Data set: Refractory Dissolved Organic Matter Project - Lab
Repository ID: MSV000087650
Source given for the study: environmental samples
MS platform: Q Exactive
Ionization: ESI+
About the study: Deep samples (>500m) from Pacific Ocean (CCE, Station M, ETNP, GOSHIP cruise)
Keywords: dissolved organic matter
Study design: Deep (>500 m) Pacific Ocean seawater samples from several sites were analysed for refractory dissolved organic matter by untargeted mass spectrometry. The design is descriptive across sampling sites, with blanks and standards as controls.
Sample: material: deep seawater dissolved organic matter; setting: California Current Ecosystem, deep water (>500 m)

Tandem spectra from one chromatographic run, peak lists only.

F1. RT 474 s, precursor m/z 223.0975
(169.0645 106)
(179.0491 104)
(181.1004 133)
(187.0532 136)
(189.0692 150)
(193.0640 321)
(195.0804 121)
(195.1159 306)
(199.0535 119)
(203.0486 557)
(208.0882 103)
(208.1233 117)
(211.0541 239)
(217.0643 1000)

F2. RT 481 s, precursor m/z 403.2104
(283.1312 112)
(311.1631 122)
(325.1433 118)
(325.1791 184)
(339.1945 128)
(343.1533 140)
(343.1907 167)
(357.2057 178)
(367.1897 110)
(371.1497 146)
(371.1826 149)
(385.1611 115)
(385.2007 210)
(403.2152 1000)

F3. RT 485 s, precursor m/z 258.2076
(156.0565 165)
(163.1479 177)
(190.0411 229)
(194.0358 116)
(198.0453 110)
(214.0408 1000)
(222.0459 283)
(226.1796 921)
(228.0566 419)
(238.0406 621)
(242.0358 545)
(243.1160 131)
(246.0484 170)
(250.0410 138)

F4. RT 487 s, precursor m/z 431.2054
(311.1650 48)
(325.1809 50)
(339.1973 43)
(353.1757 81)
(353.2119 55)
(371.1870 95)
(371.2232 47)
(385.2025 71)
(387.2174 41)
(395.1920 49)
(399.1783 77)
(413.1901 80)
(413.2396 63)
(431.2085 1000)

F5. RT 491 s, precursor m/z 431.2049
(311.1638 56)
(325.1780 52)
(339.1599 70)
(353.1731 84)
(353.2067 48)
(357.1699 59)
(371.1862 72)
(385.2391 49)
(395.1833 50)
(395.2241 50)
(399.1802 65)
(413.1937 72)
(413.2374 64)
(431.2073 1000)

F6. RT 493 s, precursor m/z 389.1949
(283.1686 71)
(297.1500 75)
(311.1660 110)
(315.1616 70)
(329.1401 81)
(329.1768 125)
(339.1583 75)
(343.1928 125)
(353.1761 79)
(357.1344 66)
(357.1725 109)
(371.1879 155)
(371.2238 69)
(389.1975 1000)

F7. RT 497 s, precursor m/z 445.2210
(177.0899 432)
(325.1776 446)
(339.1952 475)
(353.1725 432)
(367.1902 803)
(371.1841 448)
(381.2070 463)
(385.2003 809)
(399.2161 640)
(401.1908 670)
(413.1562 519)
(413.1976 737)
(427.2101 1000)
(427.2506 488)

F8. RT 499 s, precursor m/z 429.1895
(323.1642 38)
(351.1584 39)
(351.1960 42)
(355.1541 43)
(365.2105 55)
(369.1696 57)
(369.2072 77)
(383.2222 61)
(385.1982 85)
(393.2073 46)
(397.1614 50)
(397.2071 42)
(411.2163 88)
(429.1848 1000)

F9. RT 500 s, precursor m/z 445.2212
(147.1166 622)
(321.1861 770)
(325.1812 704)
(339.1988 745)
(353.1754 960)
(367.1908 988)
(371.1865 591)
(385.2036 1000)
(399.2148 940)
(401.1961 601)
(413.1974 942)
(427.2086 991)
(427.2561 775)
(432.0009 557)

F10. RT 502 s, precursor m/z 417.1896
(311.1635 47)
(339.1591 43)
(339.1951 52)
(343.1911 44)
(353.2074 43)
(357.1723 73)
(357.2011 64)
(373.1986 52)
(381.1684 45)
(381.2069 56)
(385.1630 68)
(399.1734 50)
(399.2196 76)
(417.1864 1000)

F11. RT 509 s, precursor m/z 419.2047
(135.0803 95)
(299.1643 54)
(309.1494 59)
(309.1861 46)
(341.1765 81)
(341.2130 52)
(359.1877 97)
(383.1487 53)
(383.1872 71)
(387.1781 81)
(401.1888 63)
(401.2387 73)
(407.9973 59)
(419.2079 1000)

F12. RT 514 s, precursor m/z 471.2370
(121.1006 692)
(133.1010 641)
(189.0907 656)
(241.1222 621)
(351.1961 691)
(379.1920 645)
(393.2072 677)
(411.2151 632)
(427.2487 695)
(435.2126 749)
(439.1727 758)
(439.2149 653)
(453.2212 1000)
(453.2672 761)

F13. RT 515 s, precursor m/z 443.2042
(323.1658 47)
(337.1808 40)
(340.3199 87)
(365.1754 48)
(365.2129 61)
(379.2292 42)
(383.1836 52)
(383.2229 47)
(397.2393 40)
(407.1779 55)
(411.1778 55)
(425.2355 71)
(431.9978 61)
(443.2011 1000)

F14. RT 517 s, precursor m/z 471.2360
(121.1011 763)
(133.1012 712)
(203.1068 666)
(379.1921 709)
(383.2228 666)
(393.2085 970)
(409.2390 904)
(411.2188 903)
(427.2141 782)
(435.2155 680)
(439.2139 824)
(453.2223 1000)
(453.2695 747)
(456.0051 666)

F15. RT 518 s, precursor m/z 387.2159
(229.0999 104)
(254.2469 1000)
(309.1852 103)
(313.1809 87)
(327.1603 131)
(327.1961 166)
(331.1282 89)
(341.2118 119)
(343.1886 90)
(355.1551 144)
(355.1848 127)
(369.1699 112)
(369.2078 193)
(387.2181 892)

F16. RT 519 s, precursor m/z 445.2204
(121.0998 48)
(149.0950 57)
(325.1787 49)
(339.1948 64)
(349.1797 46)
(353.1738 68)
(367.1900 80)
(381.2416 50)
(383.2196 48)
(385.2001 67)
(399.2130 63)
(413.1952 78)
(427.2532 68)
(445.2256 1000)

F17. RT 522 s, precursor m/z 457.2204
(86.0957 53)
(337.1791 46)
(351.1935 49)
(365.2096 34)
(379.1899 52)
(379.2278 40)
(393.2426 39)
(397.2013 60)
(411.2140 37)
(413.2298 41)
(425.1967 49)
(439.2083 40)
(439.2521 58)
(457.2212 1000)

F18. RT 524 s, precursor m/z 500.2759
(98.0205 389)
(121.1009 414)
(129.8947 401)
(141.9569 423)
(235.8953 444)
(291.8145 409)
(304.7710 408)
(320.8487 446)
(322.3971 408)
(424.6794 395)
(464.2039 1000)
(468.2066 780)
(479.9920 415)
(482.2712 410)

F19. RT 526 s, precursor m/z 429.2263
(309.1488 55)
(333.1852 53)
(337.1794 63)
(351.1956 78)
(365.2106 64)
(369.1691 79)
(369.2064 108)
(383.2188 74)
(385.1983 70)
(397.1598 76)
(397.2009 55)
(411.2157 134)
(411.2557 57)
(429.2324 1000)

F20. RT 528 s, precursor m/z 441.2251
(321.1846 37)
(335.1999 49)
(349.1791 41)
(363.1939 54)
(381.1681 36)
(381.2059 72)
(395.2194 49)
(397.1988 43)
(405.1955 48)
(409.2025 70)
(423.2114 73)
(423.2621 69)
(432.0006 39)
(441.2303 1000)

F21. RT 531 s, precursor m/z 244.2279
(62.0596 1000)
(220.0300 228)
(226.1302 161)
(227.1996 582)
(229.1004 416)
(244.2276 453)

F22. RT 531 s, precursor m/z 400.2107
(133.1009 100)
(159.8164 101)
(255.1364 106)
(281.2461 1000)
(317.7108 112)
(340.1970 241)
(356.2274 104)
(368.1526 110)
(368.1913 147)
(372.2182 398)
(382.1641 148)
(382.2074 227)
(382.2452 151)
(384.0003 242)

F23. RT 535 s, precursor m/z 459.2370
(133.0998 673)
(135.0795 634)
(173.0942 623)
(229.1210 655)
(307.2609 911)
(335.1997 662)
(339.1945 1000)
(367.1907 707)
(399.2154 635)
(415.2483 758)
(423.1761 653)
(427.2090 725)
(441.2249 757)
(441.2636 884)

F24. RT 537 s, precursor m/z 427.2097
(321.1826 32)
(335.1633 35)
(335.2004 34)
(349.1789 40)
(349.2155 33)
(353.1757 46)
(367.1901 58)
(367.2261 42)
(381.2423 38)
(383.2175 41)
(395.1813 60)
(409.1973 58)
(409.2358 61)
(427.2085 1000)

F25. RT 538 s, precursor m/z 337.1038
(227.1421 15)
(249.1262 15)
(263.1060 16)
(277.1212 26)
(277.1591 36)
(291.1722 32)
(295.1681 19)
(301.1784 26)
(305.1144 15)
(309.1478 25)
(309.1831 33)
(319.1333 15)
(319.1677 30)
(337.1019 1000)

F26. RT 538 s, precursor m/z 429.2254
(151.0737 50)
(283.1309 51)
(295.1680 60)
(309.1834 58)
(351.1934 59)
(355.1896 56)
(369.2044 117)
(383.2188 53)
(383.2573 54)
(385.1985 62)
(397.2001 92)
(411.2112 100)
(411.2527 64)
(429.2311 1000)

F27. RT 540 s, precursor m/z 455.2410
(95.0847 689)
(107.0847 521)
(145.1007 514)
(201.1262 577)
(293.1545 628)
(363.1958 532)
(377.2115 653)
(395.1838 680)
(395.2229 688)
(409.2363 587)
(423.1784 528)
(423.2160 738)
(437.2293 1000)
(437.2714 607)

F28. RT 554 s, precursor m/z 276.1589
(261.1269 14)
(276.1591 1000)

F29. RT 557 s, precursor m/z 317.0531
(215.1426 6)
(220.1241 15)
(223.1109 8)
(243.1378 10)
(257.1164 8)
(257.1529 20)
(271.1686 7)
(271.2031 12)
(275.0061 7)
(285.1478 16)
(285.1844 6)
(299.1644 9)
(299.2007 18)
(317.0538 1000)

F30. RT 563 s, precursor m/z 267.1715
(98.9838 311)
(155.0466 63)
(161.0591 73)
(207.1172 88)
(211.1107 78)
(221.1323 124)
(225.0915 56)
(225.1266 119)
(233.0392 63)
(239.1078 62)
(239.1425 133)
(239.1795 56)
(249.1279 160)
(267.1738 1000)

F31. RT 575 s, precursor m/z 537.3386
(53.0216 15)
(161.0957 24)
(213.1264 17)
(243.1409 18)
(259.7826 17)
(281.2956 31)
(282.2790 119)
(285.9307 17)
(299.3067 34)
(414.8955 16)
(431.2319 16)
(501.2497 41)
(528.0057 47)
(537.3431 1000)

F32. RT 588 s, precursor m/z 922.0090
(58.9605 68)
(130.0167 66)
(201.1074 68)
(308.1105 68)
(316.1474 99)
(395.0638 72)
(433.4594 70)
(453.9548 70)
(565.9664 168)
(584.4496 67)
(677.9890 119)
(685.2388 109)
(790.0071 241)
(922.0069 1000)

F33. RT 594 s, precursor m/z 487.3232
(109.1006 19)
(121.1012 20)
(159.1170 30)
(213.1277 33)
(255.1401 19)
(283.0338 19)
(300.9981 19)
(329.9455 22)
(341.2706 21)
(443.3181 36)
(458.9453 35)
(468.1010 20)
(480.0059 31)
(487.3234 1000)

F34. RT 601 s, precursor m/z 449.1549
(133.0643 453)
(367.0999 26)
(381.0804 19)
(383.0966 161)
(385.1181 22)
(401.1097 28)
(403.1224 294)
(406.1097 32)
(408.1252 39)
(421.1330 1000)
(426.1381 286)
(431.9978 19)
(439.1458 17)
(444.1487 229)

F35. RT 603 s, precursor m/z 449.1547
(133.0642 66)
(223.1471 24)
(255.1715 16)
(367.1072 26)
(383.0973 120)
(389.2103 23)
(401.1069 26)
(403.1227 253)
(408.1311 39)
(421.1331 1000)
(426.1384 268)
(431.2591 18)
(431.3125 28)
(444.1493 208)

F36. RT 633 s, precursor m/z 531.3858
(530.3735 240)
(531.3850 1000)

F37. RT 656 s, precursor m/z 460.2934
(57.9611 34)
(85.1012 41)
(137.0376 35)
(188.2266 53)
(206.8060 38)
(294.2331 41)
(310.3094 178)
(325.7477 37)
(347.1386 161)
(348.1428 416)
(351.2141 37)
(367.1554 40)
(403.2018 176)
(404.2052 1000)

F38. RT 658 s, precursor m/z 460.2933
(64.0574 570)
(82.0393 553)
(89.1047 536)
(95.0846 563)
(116.0347 616)
(118.0501 643)
(161.9596 534)
(174.9138 586)
(183.9312 625)
(191.1084 590)
(239.9443 595)
(310.3124 1000)

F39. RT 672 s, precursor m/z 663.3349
(84.0265 5)
(116.0984 5)
(117.0910 5)
(151.8044 5)
(240.9235 5)
(364.8216 5)
(439.2013 45)
(442.4455 6)
(495.2648 238)
(543.3831 30)
(551.3285 93)
(607.3918 12)
(663.3336 1000)

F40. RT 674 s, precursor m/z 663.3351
(244.7596 7)
(383.9757 7)
(439.2022 63)
(471.5527 7)
(495.2638 333)
(501.1537 7)
(504.7367 7)
(505.2054 7)
(507.2868 7)
(543.3839 40)
(551.3253 125)
(595.8848 7)
(607.3902 8)
(663.3326 1000)

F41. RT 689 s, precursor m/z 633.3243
(513.3741 38)
(514.3773 12)
(553.3682 5)
(633.3232 1000)

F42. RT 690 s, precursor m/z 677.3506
(557.4003 32)
(558.4041 10)
(677.3494 1000)

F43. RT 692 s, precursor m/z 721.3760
(371.1614 342)
(372.1645 301)
(373.1605 96)
(374.1615 14)
(389.1718 14)
(390.1746 10)
(391.1732 6)
(412.1882 9)
(413.1914 7)
(601.4286 26)
(602.4319 6)
(721.3750 1000)

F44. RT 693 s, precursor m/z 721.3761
(98.1045 5)
(371.1616 358)
(372.1646 281)
(373.1598 127)
(374.1636 15)
(389.1758 13)
(390.1774 15)
(391.1710 7)
(412.1913 9)
(601.4286 24)
(721.3752 1000)

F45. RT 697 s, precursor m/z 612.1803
(91.0568 419)
(167.0548 285)
(239.0941 521)
(240.0947 169)
(241.0910 252)
(285.0082 218)
(299.0607 376)
(300.0614 180)
(301.0580 308)
(355.0687 597)
(356.0695 353)
(357.0666 1000)
(375.0771 177)
(420.9919 190)

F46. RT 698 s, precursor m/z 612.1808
(91.0569 476)
(167.0550 319)
(239.0943 565)
(240.0948 191)
(241.0912 251)
(285.0088 217)
(299.0611 392)
(300.0615 190)
(301.0584 351)
(355.0689 609)
(356.0698 421)
(357.0669 1000)
(375.0774 208)
(420.9919 215)

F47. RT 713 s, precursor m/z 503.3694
(80.9473 44)
(82.9442 29)
(100.9576 28)
(160.0982 28)
(167.0546 27)
(171.9721 26)
(299.0596 53)
(367.1898 74)
(370.4318 27)
(385.1768 624)
(387.1795 62)
(426.2087 53)
(471.3438 37)
(503.3729 1000)

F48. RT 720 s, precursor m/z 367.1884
(87.0927 11)
(129.8964 11)
(140.9673 14)
(142.9380 1000)
(160.9484 61)
(183.9654 44)
(199.1297 50)
(317.7178 11)
(323.1671 11)
(367.1872 998)

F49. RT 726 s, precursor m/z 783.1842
(53.0630 13)
(67.9359 12)
(101.9670 11)
(105.0397 12)
(114.1127 13)
(152.1570 12)
(167.0837 12)
(272.2707 12)
(421.9762 13)
(461.9904 11)
(486.0102 12)
(512.7427 20)
(588.1971 11)
(783.1841 1000)

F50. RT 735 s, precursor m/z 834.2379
(91.0568 297)
(167.0549 606)
(225.0425 269)
(239.0943 779)
(240.0943 235)
(299.0611 1000)
(300.0614 376)
(301.0585 462)
(355.0689 756)
(356.0693 432)
(357.0663 512)
(359.0271 417)
(360.0283 229)
(361.0253 295)

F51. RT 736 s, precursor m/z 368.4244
(325.1973 6)
(368.4243 1000)

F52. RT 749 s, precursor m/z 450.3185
(358.3069 205)
(360.3224 1000)
(376.3206 32)
(404.3116 92)
(450.3179 973)

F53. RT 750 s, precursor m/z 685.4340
(670.4095 6)
(685.4333 1000)

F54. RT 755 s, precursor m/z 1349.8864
(127.1239 39)
(188.2249 38)
(289.1377 34)
(361.1110 38)
(365.2476 36)
(489.4392 50)
(604.7145 36)
(685.4337 563)
(686.4365 1000)
(687.4413 512)
(878.1276 48)
(965.8447 37)
(1102.2810 36)
(1301.5436 37)

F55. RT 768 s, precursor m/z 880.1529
(91.0567 328)
(149.0446 354)
(167.0548 1000)
(225.0425 177)
(239.0941 747)
(240.0952 187)
(241.0912 256)
(299.0602 532)
(300.0619 186)
(301.0583 224)
(534.9741 170)
(535.9746 163)
(536.9648 400)
(670.9614 174)

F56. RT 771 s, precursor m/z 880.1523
(91.0569 354)
(149.0446 335)
(167.0547 1000)
(221.0825 180)
(225.0411 190)
(239.0936 682)
(240.0962 149)
(241.0903 172)
(299.0606 439)
(301.0587 230)
(418.9936 173)
(534.9661 236)
(536.9681 294)
(554.9841 141)

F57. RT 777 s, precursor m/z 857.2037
(54.9128 9)
(70.9704 9)
(84.9985 10)
(88.8845 12)
(96.1071 10)
(196.8468 9)
(322.8326 10)
(676.7643 11)
(726.8015 11)
(809.2418 12)
(857.2025 1000)

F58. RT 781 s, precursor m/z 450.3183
(358.3065 213)
(360.3223 1000)
(376.3178 23)
(404.3117 84)
(450.3177 974)

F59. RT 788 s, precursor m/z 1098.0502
(128.8665 83)
(139.8981 72)
(158.9715 119)
(194.2323 70)
(211.2169 78)
(264.2762 78)
(315.9616 92)
(463.7973 70)
(559.5159 562)
(560.5171 1000)
(561.5212 533)
(597.6351 70)
(802.9033 71)
(994.6567 69)

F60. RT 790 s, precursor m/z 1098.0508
(96.8888 67)
(152.0261 79)
(287.0625 67)
(288.9280 61)
(559.5130 628)
(560.5187 1000)
(561.5216 570)
(687.6546 70)
(725.3967 74)
(797.9952 67)
(816.2021 65)
(1066.2102 70)

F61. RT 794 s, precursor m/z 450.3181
(60.0577 11)
(75.9720 12)
(80.9477 17)
(121.9561 10)
(134.8921 10)
(199.1371 11)
(210.8017 11)
(214.9374 11)
(319.2998 23)
(358.3077 283)
(360.3230 1000)
(376.3217 39)
(404.3122 116)
(450.3188 825)

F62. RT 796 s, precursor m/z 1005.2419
(61.0496 34)
(64.9227 31)
(72.0455 32)
(161.1479 38)
(248.0190 33)
(273.2313 34)
(286.6887 36)
(333.7324 37)
(381.4321 42)
(657.2245 37)
(698.6151 38)
(1005.2394 1000)

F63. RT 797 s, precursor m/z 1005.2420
(62.0519 28)
(93.0721 30)
(112.1379 29)
(217.0591 33)
(224.0111 30)
(234.7627 28)
(245.9896 34)
(279.2737 29)
(347.6672 34)
(352.6539 28)
(387.1477 34)
(434.3012 34)
(437.6716 30)
(1005.2386 1000)

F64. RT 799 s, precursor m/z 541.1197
(50.9775 14)
(64.9773 13)
(77.8910 14)
(80.9473 14)
(136.8352 14)
(182.8390 14)
(187.0152 15)
(245.3055 13)
(256.2626 49)
(261.9775 15)
(284.2880 29)
(311.2919 35)
(330.1414 16)
(541.1180 1000)

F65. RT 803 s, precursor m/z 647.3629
(85.0604 59)
(114.8560 53)
(117.0946 55)
(131.9256 57)
(182.9103 60)
(185.0287 52)
(227.2713 62)
(230.1069 68)
(346.9467 54)
(356.8769 51)
(524.7761 54)
(551.7745 55)
(642.4146 60)
(647.3593 1000)

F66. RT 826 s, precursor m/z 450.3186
(358.3065 183)
(360.3228 970)
(376.3172 14)
(404.3118 95)
(450.3183 1000)

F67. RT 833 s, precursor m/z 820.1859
(91.0569 584)
(149.0444 278)
(167.0550 1000)
(239.0945 818)
(299.0607 460)
(301.0583 232)
(355.0690 511)
(356.0700 248)
(357.0682 379)
(359.0272 313)
(418.9930 269)
(419.9951 229)
(420.9923 302)
(477.0003 275)

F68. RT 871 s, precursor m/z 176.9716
(88.9682 246)
(128.9503 854)
(135.0805 145)
(143.9267 229)
(146.9606 887)
(149.0118 330)
(149.0234 1000)
(149.0963 412)
(153.9362 922)
(159.0803 239)
(167.0224 512)
(169.9756 477)
(171.9475 275)
(176.9708 473)

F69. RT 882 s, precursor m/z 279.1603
(66.9751 91)
(79.9811 96)
(103.9219 95)
(131.8677 113)
(134.0311 101)
(149.0229 1000)
(171.8241 95)
(233.1159 123)
(235.1309 115)
(255.8777 111)
(279.1586 227)

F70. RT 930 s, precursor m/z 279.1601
(66.9254 170)
(79.9937 180)
(107.0002 192)
(149.0234 1000)
(167.0338 380)
(204.0434 219)
(219.1020 376)
(239.8547 199)
(261.1128 312)
(272.1284 209)
(279.1634 442)

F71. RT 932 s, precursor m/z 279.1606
(57.0120 202)
(75.9099 155)
(124.8524 168)
(141.1696 152)
(149.0231 1000)
(165.8409 163)
(167.0328 405)
(204.0413 192)
(205.0842 185)
(233.1157 345)
(247.8856 159)
(261.1115 308)
(261.1501 203)
(279.1597 608)
